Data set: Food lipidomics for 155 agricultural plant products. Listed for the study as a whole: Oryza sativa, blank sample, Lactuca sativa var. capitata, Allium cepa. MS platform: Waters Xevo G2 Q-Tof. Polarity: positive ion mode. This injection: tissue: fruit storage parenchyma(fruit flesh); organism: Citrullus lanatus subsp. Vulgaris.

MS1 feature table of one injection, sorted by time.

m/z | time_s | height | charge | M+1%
183.148 | 611 | 8.7e2 | - | -
985.912 | 611 | 4.8e2 | - | -
199.169 | 611 | 4.1e2 | - | -
537.442 | 611 | 3.9e2 | - | -
128.107 | 612 | 1.1e3 | - | -
920.853 | 612 | 3.4e2 | - | -
207.150 | 612 | 3.4e2 | - | -
251.184 | 612 | 3.3e2 | - | -
536.431 | 612 | 8.4e2 | - | -
151.126 | 612 | 7.4e2 | - | -
167.107 | 612 | 2.9e2 | - | -
158.156 | 613 | 4.6e2 | - | -
170.153 | 613 | 3.1e2 | - | -
251.163 | 613 | 3.0e2 | - | -
171.139 | 613 | 4.2e2 | - | -
129.104 | 613 | 5.1e2 | - | -
909.865 | 613 | 3.6e2 | - | -
142.127 | 613 | 3.2e2 | - | -
279.159 | 614 | 6.8e2 | - | -
137.105 | 614 | 3.6e2 | - | -
392.277 | 614 | 5.2e2 | - | -
207.162 | 614 | 4.5e2 | - | -
157.128 | 614 | 4.1e2 | - | -
436.343 | 614 | 3.0e2 | - | -
171.149 | 614 | 6.2e2 | - | -
950.906 | 615 | 2.9e2 | - | -
155.118 | 615 | 7.1e2 | - | -
170.116 | 615 | 6.7e2 | - | -
128.106 | 615 | 6.3e2 | - | -
165.138 | 615 | 2.9e2 | - | -
139.123 | 615 | 7.9e2 | - | -
934.882 | 615 | 3.6e2 | - | -
251.186 | 615 | 4.9e2 | - | -
199.167 | 615 | 3.7e2 | - | -
226.184 | 615 | 3.4e2 | - | -
427.374 | 616 | 6.3e2 | - | -
279.156 | 616 | 6.1e2 | - | -
301.221 | 616 | 5.5e2 | - | -
909.873 | 616 | 3.0e2 | - | -
301.213 | 616 | 5.9e2 | - | -
137.108 | 616 | 3.7e2 | - | -
111.090 | 616 | 3.2e2 | - | -
151.123 | 616 | 7.7e2 | - | -
167.107 | 616 | 4.4e2 | - | -
170.160 | 616 | 4.0e2 | - | -
142.123 | 616 | 4.0e2 | - | -
392.285 | 617 | 4.6e2 | - | -
199.173 | 617 | 5.1e2 | - | -
213.148 | 617 | 2.9e2 | - | -
207.156 | 617 | 6.0e2 | - | -
158.155 | 617 | 3.5e2 | - | -
427.381 | 617 | 6.6e2 | - | -
934.894 | 617 | 5.3e2 | - | -
129.104 | 618 | 4.0e2 | - | -
950.879 | 618 | 4.5e2 | - | -
165.133 | 618 | 4.1e2 | - | -
908.863 | 619 | 4.7e2 | - | -
170.152 | 619 | 4.5e2 | - | -
209.154 | 619 | 3.4e2 | - | -
171.140 | 619 | 3.2e2 | - | -
822.756 | 619 | 3.8e2 | - | -
228.192 | 619 | 3.0e2 | - | -
199.169 | 619 | 4.2e2 | - | -
125.105 | 620 | 3.8e2 | - | -
190.962 | 620 | 8.9e2 | - | -
536.429 | 620 | 6.4e2 | - | -
156.138 | 620 | 6.1e2 | - | -
450.359 | 620 | 5.0e2 | - | -
198.161 | 620 | 3.7e2 | - | -
170.134 | 620 | 9.0e2 | - | -
114.091 | 620 | 5.7e2 | - | -
129.106 | 621 | 5.0e2 | - | -
158.157 | 621 | 3.6e2 | - | -
111.089 | 621 | 3.5e2 | - | -
158.151 | 621 | 4.2e2 | - | -
436.342 | 621 | 3.3e2 | - | -
142.120 | 621 | 3.2e2 | - | -
327.069 | 621 | 3.9e2 | - | -
536.438 | 621 | 6.0e2 | 1 | 49
199.172 | 621 | 6.0e2 | - | -
427.370 | 621 | 6.0e2 | - | -
295.198 | 622 | 6.8e2 | - | -
219.171 | 622 | 3.5e2 | - | -
114.094 | 622 | 4.6e2 | - | -
251.189 | 622 | 3.1e2 | - | -
301.225 | 622 | 2.9e2 | - | -
392.288 | 622 | 9.0e2 | - | -
436.336 | 623 | 3.4e2 | - | -
190.958 | 623 | 1.1e3 | - | -
519.305 | 623 | 4.5e2 | - | -
171.152 | 624 | 5.9e2 | - | -
760.576 | 624 | 5.0e2 | - | -
934.857 | 624 | 3.2e2 | - | -
450.355 | 624 | 5.2e2 | - | -
167.036 | 624 | 4.0e2 | - | -
922.861 | 625 | 4.1e2 | - | -
183.149 | 625 | 1.0e3 | - | -
207.157 | 625 | 5.2e2 | - | -
171.145 | 626 | 5.8e2 | - | -
167.030 | 626 | 3.8e2 | - | -
392.281 | 626 | 7.2e2 | - | -
338.344 | 626 | 3.8e2 | - | -
142.121 | 627 | 4.9e2 | - | -
450.363 | 627 | 4.3e2 | - | -
690.505 | 627 | 3.2e2 | - | -
198.164 | 627 | 3.0e2 | - | -
536.433 | 627 | 7.0e2 | - | -
960.890 | 627 | 3.2e2 | - | -
183.151 | 627 | 8.7e2 | - | -
155.118 | 627 | 7.5e2 | - | -
137.106 | 627 | 6.0e2 | - | -
142.124 | 627 | 5.8e2 | - | -
111.092 | 628 | 4.9e2 | - | -
427.377 | 628 | 4.7e2 | - | -
690.514 | 628 | 3.0e2 | - | -
158.157 | 628 | 6.0e2 | - | -
191.070 | 628 | 3.2e2 | - | -
279.156 | 629 | 3.8e2 | - | -
129.100 | 629 | 7.8e2 | - | -
922.848 | 629 | 3.6e2 | - | -
137.109 | 629 | 3.4e2 | - | -
167.032 | 629 | 4.9e2 | - | -
234.056 | 629 | 2.9e2 | - | -
139.125 | 629 | 5.5e2 | - | -
267.166 | 630 | 4.2e2 | - | -
219.179 | 630 | 4.1e2 | - | -
923.884 | 630 | 4.1e2 | - | -
111.089 | 630 | 3.9e2 | - | -
183.108 | 630 | 3.8e2 | - | -
427.364 | 630 | 9.3e2 | - | -
156.138 | 630 | 7.0e2 | - | -
301.216 | 630 | 5.6e2 | - | -
450.365 | 630 | 4.9e2 | - | -
141.093 | 630 | 4.8e2 | - | -
171.139 | 630 | 4.3e2 | - | -
450.356 | 630 | 6.4e2 | - | -
125.112 | 630 | 3.6e2 | - | -
205.089 | 630 | 3.0e2 | - | -
167.027 | 631 | 9.2e2 | - | -
158.153 | 631 | 4.7e2 | - | -
963.898 | 631 | 4.4e2 | - | -
913.864 | 631 | 3.9e2 | - | -
146.119 | 631 | 3.7e2 | - | -
183.147 | 631 | 8.9e2 | - | -
536.439 | 631 | 6.9e2 | - | -
285.223 | 631 | 3.3e2 | - | -
190.960 | 632 | 8.5e2 | - | -
213.186 | 632 | 2.9e2 | - | -
537.432 | 632 | 4.8e2 | - | -
449.338 | 632 | 4.6e2 | - | -
207.154 | 632 | 4.0e2 | - | -
301.218 | 633 | 6.1e2 | - | -
279.158 | 633 | 5.0e2 | - | -
199.168 | 633 | 4.9e2 | - | -
155.120 | 633 | 3.4e2 | - | -
155.117 | 633 | 6.7e2 | - | -
189.961 | 633 | 5.0e2 | - | -
114.095 | 633 | 4.8e2 | - | -
536.427 | 633 | 9.2e2 | - | -
129.105 | 633 | 5.3e2 | - | -
427.374 | 634 | 6.1e2 | - | -
156.136 | 634 | 5.2e2 | - | -
199.173 | 634 | 4.2e2 | - | -
338.343 | 634 | 3.8e2 | - | -
392.285 | 634 | 6.3e2 | - | -
137.108 | 634 | 3.0e2 | - | -
863.856 | 635 | 9.1e2 | - | -
279.160 | 635 | 5.7e2 | - | -
301.222 | 635 | 4.2e2 | - | -
185.132 | 635 | 4.1e2 | - | -
338.338 | 635 | 3.7e2 | - | -
171.133 | 635 | 3.1e2 | - | -
237.183 | 635 | 3.1e2 | - | -
371.307 | 635 | 5.0e2 | - | -
158.157 | 635 | 3.5e2 | - | -
171.148 | 636 | 6.6e2 | - | -
156.111 | 636 | 5.0e2 | - | -
155.106 | 636 | 3.4e2 | - | -
183.147 | 636 | 1.1e3 | - | -
142.123 | 637 | 5.8e2 | - | -
158.150 | 637 | 3.7e2 | - | -
241.213 | 637 | 3.4e2 | - | -
151.123 | 637 | 7.0e2 | - | -
949.912 | 637 | 4.2e2 | - | -
209.079 | 637 | 3.6e2 | - | -
147.926 | 637 | 9.3e2 | - | -
207.153 | 638 | 4.9e2 | - | -
167.036 | 638 | 7.3e2 | - | -
125.107 | 638 | 5.7e2 | - | -
936.884 | 638 | 3.4e2 | - | -
251.183 | 638 | 2.9e2 | - | -
301.213 | 638 | 5.0e2 | - | -
156.139 | 638 | 3.7e2 | - | -
149.025 | 639 | 8.4e2 | - | -
171.150 | 639 | 7.2e2 | - | -
207.162 | 639 | 4.8e2 | - | -
151.127 | 639 | 3.9e2 | - | -
217.105 | 639 | 3.2e2 | - | -
450.356 | 639 | 5.3e2 | - | -
156.136 | 639 | 4.8e2 | - | -
183.150 | 640 | 8.1e2 | - | -
428.381 | 640 | 3.0e2 | - | -
206.154 | 640 | 3.8e2 | - | -
137.108 | 640 | 6.1e2 | - | -
1012.939 | 640 | 3.4e2 | - | -
978.952 | 641 | 6.2e2 | - | -
301.215 | 641 | 5.3e2 | - | -
936.901 | 642 | 3.6e2 | - | -
125.106 | 642 | 4.3e2 | - | -
436.331 | 642 | 5.4e2 | - | -
198.159 | 642 | 3.2e2 | - | -
167.029 | 642 | 3.0e2 | - | -
155.123 | 643 | 5.0e2 | - | -
169.125 | 643 | 7.0e2 | - | -
450.370 | 643 | 3.0e2 | - | -
139.124 | 644 | 7.3e2 | - | -
217.108 | 644 | 4.4e2 | - | -
156.139 | 644 | 4.3e2 | - | -
197.163 | 644 | 3.2e2 | - | -
199.170 | 644 | 5.4e2 | 1 | 23
158.155 | 644 | 5.2e2 | - | -
149.933 | 644 | 1.1e3 | - | -
207.155 | 644 | 4.7e2 | - | -
1128.048 | 644 | 3.5e2 | - | -
978.925 | 644 | 2.9e2 | - | -
427.375 | 645 | 6.8e2 | - | -
151.123 | 645 | 6.7e2 | - | -
219.175 | 645 | 4.3e2 | - | -
158.151 | 645 | 4.1e2 | - | -
1216.930 | 645 | 3.7e2 | - | -
964.917 | 645 | 4.0e2 | - | -
170.155 | 645 | 3.3e2 | - | -
114.094 | 646 | 3.7e2 | - | -
1129.063 | 646 | 4.6e2 | - | -
167.033 | 646 | 4.4e2 | - | -
171.129 | 646 | 3.4e2 | - | -
198.160 | 646 | 3.1e2 | - | -
142.117 | 646 | 3.0e2 | - | -
301.216 | 646 | 8.0e2 | - | -
151.126 | 646 | 7.2e2 | - | -
936.889 | 646 | 5.9e2 | - | -
125.109 | 646 | 5.1e2 | - | -
199.174 | 646 | 3.3e2 | - | -
450.358 | 647 | 6.1e2 | - | -
871.568 | 647 | 7.9e2 | - | -
786.600 | 647 | 4.2e2 | - | -
537.443 | 647 | 3.8e2 | - | -
183.147 | 648 | 1.0e3 | - | -
427.370 | 648 | 7.1e2 | - | -
190.954 | 648 | 9.7e2 | - | -
1218.951 | 648 | 3.9e2 | - | -
197.153 | 648 | 3.3e2 | - | -
338.348 | 648 | 3.3e2 | - | -
129.103 | 648 | 6.1e2 | - | -
125.103 | 649 | 4.4e2 | - | -
427.375 | 649 | 1.0e3 | - | -
183.151 | 649 | 8.2e2 | - | -
251.186 | 649 | 4.2e2 | - | -
1128.049 | 650 | 7.5e2 | - | -
989.928 | 650 | 5.2e2 | - | -
167.035 | 650 | 3.9e2 | - | -
1216.934 | 650 | 3.8e2 | - | -
155.119 | 650 | 6.4e2 | - | -
158.159 | 650 | 3.8e2 | - | -
111.092 | 650 | 3.5e2 | - | -
1127.066 | 650 | 6.7e2 | - | -
392.298 | 651 | 4.6e2 | - | -
392.280 | 651 | 5.1e2 | - | -
139.087 | 651 | 4.6e2 | - | -
988.924 | 651 | 4.6e2 | - | -
171.134 | 651 | 3.6e2 | - | -
147.935 | 651 | 7.9e2 | - | -
156.139 | 652 | 6.7e2 | - | -
338.340 | 652 | 4.1e2 | - | -
403.227 | 652 | 2.9e2 | - | -
114.095 | 652 | 3.1e2 | - | -
137.110 | 653 | 4.2e2 | - | -
1128.064 | 653 | 3.0e2 | - | -
170.157 | 653 | 3.9e2 | - | -
156.113 | 653 | 3.0e2 | - | -
427.384 | 653 | 3.8e2 | - | -
207.155 | 653 | 3.5e2 | - | -
989.942 | 653 | 3.0e2 | - | -
207.162 | 654 | 4.5e2 | - | -
219.174 | 654 | 5.5e2 | - | -
139.126 | 654 | 4.2e2 | - | -
301.222 | 654 | 4.5e2 | - | -
142.123 | 654 | 4.4e2 | - | -
151.120 | 655 | 5.5e2 | - | -
450.355 | 655 | 4.6e2 | - | -
153.136 | 655 | 3.5e2 | - | -
137.106 | 655 | 4.9e2 | - | -
279.152 | 655 | 3.2e2 | - | -
338.340 | 655 | 3.2e2 | - | -
171.151 | 655 | 4.9e2 | - | -
301.217 | 656 | 3.9e2 | - | -
183.152 | 656 | 7.8e2 | - | -
392.288 | 656 | 7.6e2 | - | -
436.348 | 656 | 3.6e2 | - | -
183.148 | 657 | 1.0e3 | - | -
279.162 | 657 | 6.9e2 | - | -
142.128 | 657 | 4.1e2 | - | -
142.114 | 657 | 5.0e2 | - | -
171.153 | 657 | 3.2e2 | - | -
301.207 | 657 | 6.0e2 | - | -
207.158 | 657 | 4.0e2 | - | -
151.124 | 658 | 7.1e2 | - | -
427.372 | 658 | 5.6e2 | - | -
171.147 | 658 | 4.0e2 | - | -
188.963 | 658 | 5.7e2 | - | -
301.220 | 658 | 5.7e2 | - | -
155.121 | 659 | 4.4e2 | - | -
170.153 | 659 | 3.8e2 | - | -
129.104 | 659 | 7.0e2 | - | -
199.168 | 659 | 6.8e2 | - | -
413.262 | 659 | 4.5e2 | - | -
158.155 | 660 | 4.5e2 | - | -
279.157 | 660 | 5.2e2 | - | -
537.430 | 660 | 4.6e2 | - | -
265.146 | 660 | 3.0e2 | - | -
338.341 | 661 | 3.0e2 | - | -
125.108 | 661 | 5.6e2 | - | -
139.047 | 661 | 3.1e2 | - | -
167.038 | 662 | 3.1e2 | - | -
151.127 | 662 | 7.9e2 | - | -
392.286 | 662 | 6.2e2 | 1 | 31
450.352 | 662 | 5.0e2 | - | -
156.139 | 662 | 4.6e2 | - | -
170.156 | 662 | 3.8e2 | - | -
114.092 | 663 | 7.2e2 | - | -
279.161 | 663 | 4.3e2 | - | -
155.112 | 663 | 3.9e2 | - | -
436.345 | 663 | 3.4e2 | - | -
139.123 | 663 | 6.6e2 | - | -
977.921 | 663 | 3.0e2 | - | -
155.119 | 664 | 5.8e2 | - | -
142.124 | 664 | 5.5e2 | - | -
251.191 | 664 | 3.6e2 | - | -
251.174 | 664 | 3.3e2 | - | -
392.274 | 664 | 4.0e2 | - | -
197.163 | 664 | 3.4e2 | - | -
207.155 | 664 | 3.0e2 | - | -
279.165 | 664 | 2.9e2 | - | -
199.168 | 665 | 5.0e2 | - | -
165.138 | 665 | 4.3e2 | - | -
976.921 | 665 | 4.0e2 | - | -
234.053 | 665 | 5.1e2 | - | -
171.149 | 665 | 8.7e2 | - | -
427.375 | 665 | 5.6e2 | - | -
183.152 | 666 | 1.1e3 | - | -
190.955 | 666 | 9.9e2 | - | -
450.359 | 666 | 4.8e2 | - | -
537.452 | 666 | 3.2e2 | - | -
279.161 | 667 | 3.8e2 | - | -
132.102 | 667 | 3.1e2 | - | -
419.311 | 667 | 3.0e2 | - | -
890.907 | 667 | 3.9e2 | - | -
156.141 | 667 | 4.1e2 | - | -
142.124 | 668 | 4.9e2 | - | -
125.109 | 668 | 4.0e2 | - | -
125.106 | 668 | 7.1e2 | - | -
890.894 | 668 | 5.6e2 | - | -
158.150 | 668 | 4.3e2 | - | -
427.375 | 668 | 9.5e2 | - | -
155.117 | 668 | 5.8e2 | - | -
139.122 | 668 | 4.8e2 | - | -
170.153 | 669 | 3.3e2 | - | -
891.885 | 669 | 4.3e2 | - | -
167.031 | 669 | 3.3e2 | - | -
301.213 | 670 | 5.1e2 | - | -
209.081 | 670 | 3.0e2 | - | -
128.107 | 670 | 7.9e2 | - | -
129.104 | 670 | 4.5e2 | - | -
219.171 | 670 | 3.6e2 | - | -
165.139 | 670 | 3.0e2 | - | -
171.137 | 670 | 4.6e2 | - | -
139.125 | 671 | 5.1e2 | - | -
207.160 | 671 | 6.8e2 | - | -
536.444 | 671 | 6.2e2 | - | -
305.261 | 671 | 3.2e2 | - | -
890.907 | 671 | 3.1e2 | 1 | 64
137.106 | 671 | 4.3e2 | - | -
129.101 | 671 | 3.3e2 | - | -
450.353 | 671 | 5.1e2 | - | -
279.159 | 672 | 3.6e2 | - | -
114.089 | 672 | 5.9e2 | - | -
129.106 | 673 | 3.3e2 | - | -
199.170 | 673 | 5.3e2 | - | -
450.363 | 673 | 4.4e2 | - | -
172.137 | 673 | 3.0e2 | - | -
142.119 | 674 | 4.3e2 | - | -
824.764 | 674 | 3.5e2 | - | -
156.143 | 674 | 3.4e2 | - | -
964.940 | 674 | 3.2e2 | - | -
537.445 | 674 | 3.2e2 | - | -
285.223 | 674 | 3.2e2 | - | -
151.124 | 674 | 8.1e2 | - | -
187.132 | 674 | 3.8e2 | - | -
137.110 | 674 | 3.5e2 | - | -
195.123 | 674 | 3.2e2 | - | -
